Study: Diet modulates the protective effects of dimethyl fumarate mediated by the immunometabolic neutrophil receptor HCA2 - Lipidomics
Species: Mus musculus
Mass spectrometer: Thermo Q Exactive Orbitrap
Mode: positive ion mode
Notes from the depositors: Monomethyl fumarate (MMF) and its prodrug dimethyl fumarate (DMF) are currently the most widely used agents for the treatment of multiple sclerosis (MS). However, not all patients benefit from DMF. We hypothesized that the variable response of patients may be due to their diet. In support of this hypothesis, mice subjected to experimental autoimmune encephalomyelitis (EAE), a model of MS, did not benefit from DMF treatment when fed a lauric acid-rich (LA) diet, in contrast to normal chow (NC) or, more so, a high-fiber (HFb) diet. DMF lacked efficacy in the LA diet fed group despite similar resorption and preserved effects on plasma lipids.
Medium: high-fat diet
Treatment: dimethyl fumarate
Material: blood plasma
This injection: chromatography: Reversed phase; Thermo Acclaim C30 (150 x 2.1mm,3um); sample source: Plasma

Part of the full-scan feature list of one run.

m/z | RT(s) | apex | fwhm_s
768.589 | 956 | 1.8e5 | 21
891.654 | 958 | 8.8e6 | 14
1624.343 | 958 | 2.1e6 | 11
1027.629 | 958 | 1.8e6 | 18
855.692 | 958 | 1.3e6 | 14
1095.617 | 958 | 1.2e6 | 18
801.764 | 958 | 1.0e6 | 13
905.669 | 958 | 7.7e5 | 16
996.740 | 958 | 7.7e5 | 11
801.748 | 958 | 7.5e5 | 11
874.668 | 958 | 7.0e5 | 24
684.650 | 958 | 5.7e5 | 11
630.580 | 958 | 5.1e5 | 14
808.662 | 958 | 4.0e5 | 9
898.666 | 958 | 4.0e5 | 22
801.785 | 958 | 3.7e5 | 14
830.663 | 958 | 3.6e5 | 24
976.630 | 958 | 3.4e5 | 16
923.679 | 958 | 3.2e5 | 14
1692.329 | 958 | 3.2e5 | 9
796.623 | 958 | 3.2e5 | 15
783.674 | 958 | 3.2e5 | 13
1326.490 | 958 | 2.9e5 | 9
836.618 | 958 | 2.7e5 | 44
1180.593 | 958 | 2.5e5 | 14
826.629 | 958 | 2.4e5 | 11
860.732 | 958 | 2.3e5 | 13
590.587 | 958 | 2.2e5 | 13
1299.579 | 958 | 2.1e5 | 18
1199.811 | 958 | 2.0e5 | 11
1669.358 | 958 | 1.9e5 | 13
1326.989 | 958 | 1.8e5 | 9
1464.285 | 958 | 1.8e5 | 9
1637.345 | 958 | 1.7e5 | 9
1360.482 | 958 | 1.7e5 | 9
959.642 | 961 | 2.6e6 | 16
852.685 | 961 | 2.3e6 | 27
839.638 | 961 | 9.5e5 | 13
881.625 | 961 | 8.9e5 | 16
908.644 | 961 | 8.2e5 | 14
948.742 | 961 | 6.8e5 | 11
824.168 | 961 | 6.4e5 | 13
973.657 | 961 | 5.2e5 | 14
1602.361 | 961 | 4.8e5 | 9
764.592 | 961 | 4.8e5 | 13
949.613 | 961 | 4.4e5 | 18
1224.006 | 961 | 4.1e5 | 11
1017.600 | 961 | 4.1e5 | 18
1231.592 | 961 | 3.6e5 | 20
1085.586 | 961 | 3.1e5 | 18
1257.999 | 961 | 3.0e5 | 9
892.154 | 961 | 2.9e5 | 13
797.628 | 961 | 2.8e5 | 16
823.584 | 961 | 2.7e5 | 13
1153.575 | 961 | 2.0e5 | 20
857.658 | 961 | 1.9e5 | 11
1112.607 | 961 | 1.9e5 | 22
925.646 | 961 | 1.7e5 | 11
876.684 | 963 | 1.5e6 | 24
1163.605 | 963 | 8.3e5 | 16
904.715 | 963 | 7.0e5 | 16
801.624 | 963 | 6.7e5 | 12
1041.644 | 963 | 5.4e5 | 16
1109.633 | 963 | 5.3e5 | 18
1177.620 | 963 | 3.5e5 | 18
517.461 | 963 | 3.1e5 | 9
1044.618 | 963 | 2.6e5 | 16
798.636 | 963 | 2.4e5 | 12
926.695 | 963 | 1.9e5 | 14
1245.611 | 963 | 1.8e5 | 21
860.651 | 966 | 2.0e5 | 28
899.671 | 966 | 1.9e5 | 22
846.293 | 967 | 1.0e7 | 11
831.701 | 967 | 3.8e5 | 13
829.267 | 967 | 3.2e5 | 9
832.620 | 970 | 6.8e5 | 20
854.602 | 970 | 4.5e5 | 12
810.638 | 972 | 2.3e6 | 11
834.638 | 972 | 1.3e6 | 13
669.619 | 972 | 5.0e5 | 12
888.650 | 972 | 3.6e5 | 9
600.609 | 972 | 3.2e5 | 11
856.620 | 972 | 3.0e5 | 13
1621.343 | 972 | 2.9e5 | 13
1024.627 | 972 | 2.5e5 | 11
922.589 | 972 | 2.2e5 | 10
429.373 | 972 | 2.0e5 | 12
990.579 | 972 | 1.9e5 | 11
878.602 | 972 | 1.8e5 | 11
780.673 | 973 | 5.1e6 | 11
798.684 | 973 | 4.1e6 | 11
618.619 | 973 | 2.2e6 | 11
850.669 | 973 | 1.4e6 | 18
668.656 | 973 | 7.2e5 | 11
998.760 | 973 | 3.1e5 | 19
1618.341 | 973 | 2.2e5 | 8
872.652 | 973 | 2.2e5 | 14
619.528 | 976 | 1.5e6 | 9
830.709 | 976 | 6.3e5 | 11
671.560 | 976 | 4.6e5 | 11
656.597 | 976 | 4.5e5 | 11
758.608 | 976 | 4.2e5 | 12
579.536 | 976 | 2.3e5 | 11
616.605 | 976 | 2.0e5 | 9
880.679 | 978 | 5.2e5 | 16
645.545 | 979 | 1.5e6 | 11
900.683 | 979 | 4.7e5 | 22
605.552 | 979 | 3.3e5 | 11
661.540 | 979 | 2.9e5 | 22
640.589 | 979 | 2.3e5 | 12
878.701 | 981 | 3.9e6 | 21
776.655 | 981 | 1.5e6 | 21
798.637 | 981 | 2.0e5 | 39
786.639 | 983 | 2.6e5 | 11
577.518 | 983 | 1.8e5 | 11
581.492 | 984 | 4.9e5 | 8
603.534 | 984 | 2.1e5 | 14
808.623 | 986 | 1.2e6 | 11
576.536 | 986 | 9.0e5 | 11
980.281 | 986 | 4.9e5 | 11
830.604 | 986 | 3.3e5 | 11
597.465 | 986 | 3.1e5 | 8
852.589 | 986 | 2.5e5 | 11
802.667 | 988 | 3.9e6 | 19
734.607 | 988 | 2.5e5 | 11
858.635 | 988 | 2.1e5 | 12
630.619 | 989 | 8.1e6 | 10
648.630 | 989 | 4.0e6 | 10
1318.234 | 989 | 1.5e6 | 10
612.608 | 989 | 9.5e5 | 10
836.653 | 989 | 9.4e5 | 12
824.650 | 989 | 4.9e5 | 26
1022.759 | 989 | 4.0e5 | 10
1230.117 | 989 | 1.9e5 | 8
760.622 | 992 | 1.9e6 | 13
841.717 | 992 | 1.1e6 | 17
619.602 | 992 | 6.2e5 | 13
686.585 | 992 | 5.9e5 | 10
782.604 | 992 | 5.1e5 | 13
863.698 | 992 | 3.0e5 | 15
707.679 | 992 | 2.7e5 | 12
940.561 | 992 | 1.8e5 | 10
660.591 | 992 | 1.7e5 | 8
749.548 | 994 | 3.4e6 | 11
744.593 | 994 | 1.4e6 | 11
727.567 | 994 | 1.3e6 | 11
803.701 | 994 | 1.1e6 | 17
856.674 | 994 | 8.3e5 | 23
804.586 | 994 | 4.3e5 | 10
810.682 | 994 | 4.1e5 | 13
765.522 | 994 | 3.1e5 | 9
676.620 | 998 | 8.7e5 | 11
825.682 | 998 | 2.8e5 | 15
644.593 | 1001 | 1.0e7 | 13
852.683 | 1001 | 6.5e6 | 19
854.696 | 1001 | 3.4e6 | 22
874.664 | 1001 | 1.4e6 | 15
654.639 | 1001 | 9.0e5 | 13
1000.768 | 1001 | 6.5e5 | 16
918.693 | 1001 | 5.1e5 | 17
1486.303 | 1001 | 4.2e5 | 13
1126.621 | 1001 | 1.7e5 | 28
604.601 | 1003 | 6.1e6 | 13
1459.284 | 1003 | 4.7e6 | 11
1630.388 | 1003 | 4.6e6 | 11
973.655 | 1003 | 4.0e6 | 17
622.612 | 1003 | 3.2e6 | 11
1041.642 | 1003 | 2.7e6 | 17
815.635 | 1003 | 2.4e6 | 13
818.662 | 1003 | 2.0e6 | 13
853.652 | 1003 | 2.0e6 | 11
810.637 | 1003 | 1.7e6 | 11
895.637 | 1003 | 1.3e6 | 15
870.692 | 1003 | 1.3e6 | 17
876.680 | 1003 | 1.1e6 | 16
815.596 | 1003 | 1.1e6 | 11
778.607 | 1003 | 1.0e6 | 13
837.613 | 1003 | 8.9e5 | 16
837.597 | 1003 | 8.7e5 | 13
1313.013 | 1003 | 8.6e5 | 11
812.650 | 1003 | 7.9e5 | 11
963.626 | 1003 | 7.3e5 | 17
837.763 | 1003 | 7.3e5 | 13
797.689 | 1003 | 7.0e5 | 19
1789.349 | 1003 | 6.2e5 | 8
1123.647 | 1003 | 6.1e5 | 19
906.169 | 1003 | 6.1e5 | 15
586.590 | 1003 | 6.0e5 | 11
840.642 | 1003 | 5.2e5 | 13
815.824 | 1003 | 4.9e5 | 13
1491.310 | 1003 | 4.2e5 | 11
669.617 | 1003 | 4.2e5 | 11
1308.499 | 1003 | 4.0e5 | 11
1191.635 | 1003 | 3.8e5 | 22
772.658 | 1003 | 3.8e5 | 27
1245.603 | 1003 | 3.8e5 | 27
832.617 | 1003 | 3.7e5 | 16
990.645 | 1003 | 3.6e5 | 23
939.659 | 1003 | 3.3e5 | 13
773.657 | 1003 | 3.2e5 | 19
